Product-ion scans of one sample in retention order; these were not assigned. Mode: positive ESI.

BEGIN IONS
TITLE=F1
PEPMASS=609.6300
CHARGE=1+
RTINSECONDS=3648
268.2595 185
269.2690 154
286.3028 43
287.2867 39
341.3646 35
355.0277 58
591.6640 999
592.6564 42
END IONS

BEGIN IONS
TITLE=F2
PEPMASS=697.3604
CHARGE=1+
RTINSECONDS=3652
305.2766 45
323.2809 260
339.9752 67
678.7183 837
679.6959 999
680.3508 239
END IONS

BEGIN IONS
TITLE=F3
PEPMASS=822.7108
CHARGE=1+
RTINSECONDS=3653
184.0721 386
280.2979 116
292.2980 999
310.3084 108
644.6664 41
END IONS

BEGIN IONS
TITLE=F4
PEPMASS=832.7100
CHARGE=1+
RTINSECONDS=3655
184.0124 808
184.9955 152
186.0049 30
689.6782 63
690.6893 123
691.6802 999
END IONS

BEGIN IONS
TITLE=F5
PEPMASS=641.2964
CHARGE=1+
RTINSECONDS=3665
249.2218 36
255.2437 51
267.2283 517
283.2290 376
284.2978 91
292.2701 57
311.3539 73
339.9555 172
355.3209 69
585.5295 65
622.6922 289
624.1559 999
END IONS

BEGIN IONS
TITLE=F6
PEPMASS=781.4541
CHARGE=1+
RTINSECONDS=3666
339.9639 137
389.3916 381
406.8048 34
407.4330 999
764.3184 315
END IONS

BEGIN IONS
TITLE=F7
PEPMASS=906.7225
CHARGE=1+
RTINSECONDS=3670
183.9782 999
184.8845 48
287.0025 41
563.5756 102
564.5859 102
594.5103 38
605.5843 40
607.5263 42
646.5624 45
723.7163 60
765.7468 113
770.5727 42
847.6434 76
888.8123 61
889.6798 49
END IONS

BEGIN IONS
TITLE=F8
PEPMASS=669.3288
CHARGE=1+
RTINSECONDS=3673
295.2745 210
340.0024 66
650.6978 999
651.6892 829
652.3151 278
END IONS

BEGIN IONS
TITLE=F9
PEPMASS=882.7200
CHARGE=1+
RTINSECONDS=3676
184.0071 999
184.9785 175
283.0259 92
286.9115 51
622.5007 167
623.5409 70
741.7885 191
795.6028 54
823.7072 97
826.6322 45
864.1922 46
END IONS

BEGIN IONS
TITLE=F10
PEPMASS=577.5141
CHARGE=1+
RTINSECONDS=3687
123.0725 19
135.0454 27
137.0367 20
149.0489 26
151.0563 24
163.1409 15
165.0776 25
221.1676 27
237.2254 41
239.1771 175
247.1927 67
265.1915 333
266.1161 10
267.3292 12
303.2811 12
313.2446 15
321.2167 107
341.3512 18
503.5035 59
521.5010 16
559.4631 25
568.8896 26
577.5195 999
END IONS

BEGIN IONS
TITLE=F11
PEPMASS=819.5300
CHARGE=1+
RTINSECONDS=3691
184.0302 686
185.0279 122
321.9773 124
445.4833 559
463.4568 999
464.1196 48
634.6603 59
673.7209 45
678.7609 38
695.6562 49
759.6550 39
800.7806 70
801.9229 82
802.5930 135
END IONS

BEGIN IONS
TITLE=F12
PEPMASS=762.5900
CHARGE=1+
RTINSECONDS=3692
184.0012 999
184.9938 245
185.9902 90
577.5191 283
621.6160 244
END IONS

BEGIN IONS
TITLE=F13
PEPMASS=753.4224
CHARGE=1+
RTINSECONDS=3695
339.9856 191
361.3401 352
362.2501 60
364.3583 44
365.3407 34
379.3678 999
392.3025 223
393.2869 199
612.5576 39
697.6825 38
735.7362 154
736.4337 351
END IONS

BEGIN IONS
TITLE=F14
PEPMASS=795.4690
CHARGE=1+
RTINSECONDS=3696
184.0134 725
184.9636 51
264.2437 72
339.9547 151
403.4285 454
421.3829 999
422.0214 33
614.6295 136
615.6565 63
632.6727 35
648.7713 57
653.5947 44
654.5691 190
670.6851 62
735.5745 138
736.5590 85
778.3013 291
END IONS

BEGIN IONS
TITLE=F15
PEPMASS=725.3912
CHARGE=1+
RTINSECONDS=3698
253.9945 104
255.0112 47
333.3505 208
339.9814 221
351.3254 999
361.2622 216
362.2512 244
364.2401 902
365.2352 740
601.5923 49
627.6292 90
666.5543 684
681.5111 37
682.5525 60
706.7814 33
707.7928 552
708.4531 387
END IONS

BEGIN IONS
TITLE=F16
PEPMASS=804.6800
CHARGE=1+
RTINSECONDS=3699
183.9923 999
184.9743 54
420.2921 32
605.5594 287
619.5532 48
663.6444 141
745.5757 44
END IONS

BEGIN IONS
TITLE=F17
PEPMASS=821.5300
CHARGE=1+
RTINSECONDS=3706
184.0223 811
184.9905 140
321.8950 125
322.9559 70
323.9823 120
339.3193 97
445.4747 484
446.4529 331
447.4756 485
463.4387 888
464.4960 598
465.5036 999
483.2453 134
522.5412 53
548.6197 52
549.6224 147
550.5656 223
640.7666 62
641.7410 58
674.7909 115
680.7148 113
696.7249 206
697.6228 67
761.5655 47
762.5472 67
802.9399 63
803.7561 199
804.6358 307
END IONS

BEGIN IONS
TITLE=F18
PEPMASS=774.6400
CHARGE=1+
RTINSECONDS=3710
184.0124 999
385.2508 37
390.2358 118
633.5901 142
731.5198 56
756.5598 31
END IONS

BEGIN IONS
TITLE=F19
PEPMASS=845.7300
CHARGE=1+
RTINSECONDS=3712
183.9931 999
185.0060 268
186.0058 63
507.2395 41
585.6375 42
660.6232 207
681.6981 40
682.7309 73
683.7208 199
704.7056 358
719.6315 33
731.4746 31
786.5736 37
787.6100 31
826.8239 51
827.7538 336
828.6085 46
END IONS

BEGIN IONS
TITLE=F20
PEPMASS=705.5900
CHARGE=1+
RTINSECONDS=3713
183.9879 999
185.0030 60
579.3574 119
687.6292 156
END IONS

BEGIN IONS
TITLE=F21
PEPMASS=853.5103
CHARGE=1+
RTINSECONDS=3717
479.4725 999
480.0850 53
712.6452 30
793.6385 270
794.6313 163
835.8811 95
836.4934 918
END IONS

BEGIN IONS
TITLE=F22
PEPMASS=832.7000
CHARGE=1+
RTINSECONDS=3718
184.0274 999
185.0241 211
186.0238 42
691.7039 269
773.5732 42
814.7790 30
END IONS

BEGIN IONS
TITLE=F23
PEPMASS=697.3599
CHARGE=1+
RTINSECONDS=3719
305.2755 93
323.2676 631
339.9838 164
573.5796 30
599.5984 30
641.5923 57
678.7186 648
679.8145 999
680.4429 380
END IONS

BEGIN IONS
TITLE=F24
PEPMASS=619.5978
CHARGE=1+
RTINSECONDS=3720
135.0453 44
137.0504 34
149.0532 39
151.0594 32
163.0868 40
165.1913 35
177.1131 34
179.1040 32
191.1195 32
205.1262 42
219.1502 38
233.2250 41
247.2168 42
261.1976 41
275.3084 34
281.2596 36
297.2966 51
345.3211 486
363.3505 999
373.3720 93
391.3887 144
601.6209 54
END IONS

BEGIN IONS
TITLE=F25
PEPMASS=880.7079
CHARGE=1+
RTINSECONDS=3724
183.9958 999
286.9250 40
579.5174 77
594.5972 37
607.5978 37
621.4901 56
739.6806 103
793.6274 61
820.8018 49
821.6834 250
863.7902 38
END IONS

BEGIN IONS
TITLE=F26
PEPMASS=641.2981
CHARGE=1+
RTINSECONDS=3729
255.2282 53
267.2255 507
283.2232 353
284.2747 83
311.3211 74
339.9666 157
355.2892 76
622.6155 181
624.1304 999
END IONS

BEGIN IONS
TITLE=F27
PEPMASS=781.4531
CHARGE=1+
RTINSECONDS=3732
184.0195 67
339.9590 124
389.3708 452
392.2803 57
393.2769 48
407.3956 999
420.3745 34
421.3961 31
640.5903 53
656.7466 55
721.4782 98
722.4818 79
763.8106 83
764.4512 269
END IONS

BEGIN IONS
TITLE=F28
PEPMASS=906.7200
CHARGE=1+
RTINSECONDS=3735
184.0103 999
594.4999 58
605.6547 82
607.6688 63
633.6707 48
646.5366 69
647.6715 46
723.6121 33
770.7289 83
821.6130 46
847.7277 83
888.6802 121
889.6656 118
END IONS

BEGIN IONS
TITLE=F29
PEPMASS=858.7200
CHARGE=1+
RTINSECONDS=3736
184.0201 999
185.0078 174
185.9576 35
282.9813 133
474.4501 43
561.5593 68
577.5292 43
599.5299 46
673.6147 81
696.6856 284
717.6870 52
771.5620 44
799.6575 44
840.7753 35
841.7332 115
END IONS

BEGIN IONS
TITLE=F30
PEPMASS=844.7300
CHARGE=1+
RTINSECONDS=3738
184.0274 999
184.9973 109
659.7311 110
682.6218 36
703.6840 364
825.7786 56
826.7888 298
END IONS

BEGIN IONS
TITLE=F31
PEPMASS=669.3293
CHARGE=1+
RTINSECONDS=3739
283.3209 53
292.3337 54
295.2821 906
311.2462 70
340.0018 209
544.6277 44
545.6027 76
650.7127 716
651.6951 804
652.3510 999
END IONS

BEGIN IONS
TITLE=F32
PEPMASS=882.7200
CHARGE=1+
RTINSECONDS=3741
184.0069 999
184.9386 117
197.0043 161
237.1622 30
282.9745 99
287.0066 71
581.6540 43
599.5672 35
600.5653 41
621.6111 43
622.6088 217
623.6106 137
681.7540 51
699.7113 41
741.7762 203
795.5413 136
796.5690 30
822.7864 30
823.6644 275
847.7272 89
864.6559 77
865.6589 169
882.7094 315
END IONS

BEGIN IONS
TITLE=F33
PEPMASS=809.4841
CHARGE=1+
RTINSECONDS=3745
183.9949 33
339.9317 102
417.4295 415
435.4119 999
749.4822 55
750.5411 33
792.3276 181
END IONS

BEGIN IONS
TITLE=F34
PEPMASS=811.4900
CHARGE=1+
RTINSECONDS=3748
184.0104 361
184.9850 34
339.9913 159
340.9873 64
341.9985 96
417.4514 474
418.4601 342
419.4508 397
435.4614 951
436.4637 825
437.4500 999
537.5038 51
538.5979 37
551.5385 40
626.6118 59
627.5829 57
630.6493 400
631.6721 238
632.7185 41
648.6528 151
649.6660 92
751.5690 384
752.5730 224
792.8707 42
793.6478 243
794.4882 418
END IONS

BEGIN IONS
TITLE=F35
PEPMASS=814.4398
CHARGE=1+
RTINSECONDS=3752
184.0002 551
184.9418 35
339.2531 135
364.2406 54
390.2535 41
392.2743 386
395.3431 33
420.3186 133
423.3478 153
448.3469 65
476.3786 999
628.5780 36
629.5663 362
652.7233 39
673.6644 44
755.5287 41
795.7400 88
796.6855 262
797.6387 63
END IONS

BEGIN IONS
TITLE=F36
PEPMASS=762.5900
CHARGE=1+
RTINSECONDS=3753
184.0286 999
185.0160 248
186.0232 101
577.5645 307
621.6521 121
END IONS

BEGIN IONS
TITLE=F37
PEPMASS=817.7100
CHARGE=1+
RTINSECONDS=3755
184.0197 999
184.9994 74
632.5757 135
676.6561 172
758.5524 51
759.5624 40
799.7076 165
END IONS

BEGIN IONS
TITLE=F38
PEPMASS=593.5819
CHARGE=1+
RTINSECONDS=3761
113.1212 149
127.0509 150
137.0728 70
141.0842 261
155.1199 287
165.1446 33
169.0656 269
183.1334 327
197.1586 273
211.1454 345
225.2063 368
239.2928 213
253.2984 39
257.2908 58
267.2329 50
281.2806 667
297.2514 411
309.2774 261
319.2858 538
327.3181 96
337.3017 999
353.4120 84
537.3944 41
575.5029 145
576.4533 106
577.1501 48
584.8689 396
585.5651 176
END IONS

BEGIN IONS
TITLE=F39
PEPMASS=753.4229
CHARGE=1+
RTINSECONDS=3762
339.9944 143
361.3081 443
362.2405 173
364.2412 125
365.2451 89
379.3621 999
389.3016 38
390.2622 82
392.2803 673
393.2770 584
612.5660 126
694.5314 32
709.6140 35
710.6235 33
734.5792 44
735.7665 335
736.4656 293
END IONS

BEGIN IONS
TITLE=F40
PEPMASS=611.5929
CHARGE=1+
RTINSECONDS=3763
221.0972 39
244.1257 155
269.1942 43
281.1188 131
283.2529 431
284.2264 352
285.2823 41
298.3152 154
299.3585 95
307.3430 150
311.3112 47
312.3449 59
313.2773 100
327.3379 62
329.3587 42
339.3191 170
340.3414 79
355.0632 610
356.0681 999
357.0471 437
367.4179 48
371.1568 68
372.1707 73
578.0994 79
593.5787 970
594.2057 179
594.9019 167
595.9716 77
END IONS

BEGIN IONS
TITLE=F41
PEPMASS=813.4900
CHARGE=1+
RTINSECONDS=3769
184.0040 831
184.9358 36
207.9315 80
418.5126 60
419.4576 102
435.4785 54
437.4470 189
438.4590 36
439.4658 37
474.3818 54
475.3604 46
605.6584 52
606.5832 37
627.5963 106
628.5763 999
632.7255 31
650.8065 41
714.5438 50
715.6995 35
725.5093 69
726.5403 61
753.5725 102
754.5801 63
794.7360 34
795.6937 240
796.4894 78
END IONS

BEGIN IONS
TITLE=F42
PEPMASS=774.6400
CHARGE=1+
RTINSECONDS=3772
184.0187 999
385.3143 45
390.2458 151
589.5685 30
633.5910 135
731.5102 81
756.5938 40
END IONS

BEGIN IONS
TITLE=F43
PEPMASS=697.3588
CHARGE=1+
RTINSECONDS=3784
323.2730 109
678.7048 815
679.7039 999
680.3870 110
END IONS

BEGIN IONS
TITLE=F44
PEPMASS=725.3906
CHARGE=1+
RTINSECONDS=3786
333.2751 192
339.9375 182
351.3194 849
361.2346 255
362.2221 296
364.2297 999
365.2179 887
542.5741 32
584.5891 38
601.5378 83
627.5778 101
666.4952 812
681.4882 36
682.5308 77
706.6766 104
707.5637 414
708.3525 464
END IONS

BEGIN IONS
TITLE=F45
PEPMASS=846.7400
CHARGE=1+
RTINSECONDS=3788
184.0168 999
184.9831 159
575.5843 68
661.6173 304
705.7783 35
731.6116 35
828.7711 150
829.7237 36
END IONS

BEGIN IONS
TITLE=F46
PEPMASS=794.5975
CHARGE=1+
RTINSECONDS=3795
184.0182 999
264.2161 54
495.4294 36
521.4773 74
522.4727 35
523.4690 177
535.5767 50
549.5408 57
551.4998 38
614.6025 123
652.9442 35
653.5938 763
670.5909 31
735.5381 264
776.8541 61
END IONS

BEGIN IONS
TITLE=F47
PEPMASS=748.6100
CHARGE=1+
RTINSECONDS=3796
183.9973 999
184.9707 112
186.0017 42
364.2377 946
385.2336 409
390.2394 71
563.5206 63
606.7604 30
607.5828 218
705.6099 39
730.5116 196
END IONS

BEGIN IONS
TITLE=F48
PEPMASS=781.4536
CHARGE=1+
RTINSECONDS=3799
184.0209 71
339.9754 132
389.3961 404
392.2316 55
393.2888 37
407.3860 999
420.3162 35
509.5198 64
510.4838 45
597.5136 37
627.5677 35
640.6364 55
656.6584 52
657.7123 41
721.5405 176
722.5316 140
762.8672 31
763.7801 100
764.4889 260
END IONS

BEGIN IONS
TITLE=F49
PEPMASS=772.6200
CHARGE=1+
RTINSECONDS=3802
183.9726 999
184.8807 31
504.3548 38
631.5904 222
713.4834 36
729.4716 120
END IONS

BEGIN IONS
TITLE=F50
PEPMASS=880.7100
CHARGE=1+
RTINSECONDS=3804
183.9916 999
184.9008 37
283.0408 57
287.0027 100
579.5645 204
581.7166 44
594.6163 42
606.5858 31
607.6564 135
621.5153 260
697.7402 49
739.6546 198
793.4919 102
794.5864 31
821.7387 305
837.7372 206
862.5240 54
863.6259 138
END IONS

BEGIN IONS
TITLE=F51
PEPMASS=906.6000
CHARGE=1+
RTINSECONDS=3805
184.0577 999
287.0188 70
401.0112 43
423.2325 40
577.0566 47
579.8529 94
592.7271 101
594.5672 76
605.6908 225
607.6597 212
619.6833 51
632.6315 53
633.7327 63
645.5916 44
646.6356 261
723.7145 67
738.0936 40
754.7054 40
761.5839 72
770.7836 314
782.6434 102
821.7458 213
838.7756 64
847.1561 68
847.7771 398
878.7016 46
888.8481 71
889.9941 109
END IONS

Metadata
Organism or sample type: Homo sapiens
Instrument: LTQ Orbitrap Velos
Preparation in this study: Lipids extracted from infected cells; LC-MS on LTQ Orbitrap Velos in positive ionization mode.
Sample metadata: material: cells; treatment: icSARS-CoV delta ORF6 mutant infection; method: lipidomics, positive ionization, LTQ Orbitrap Velos; dose: MOI 5; time: 60 h post-infection; strain: 2B4
Dataset: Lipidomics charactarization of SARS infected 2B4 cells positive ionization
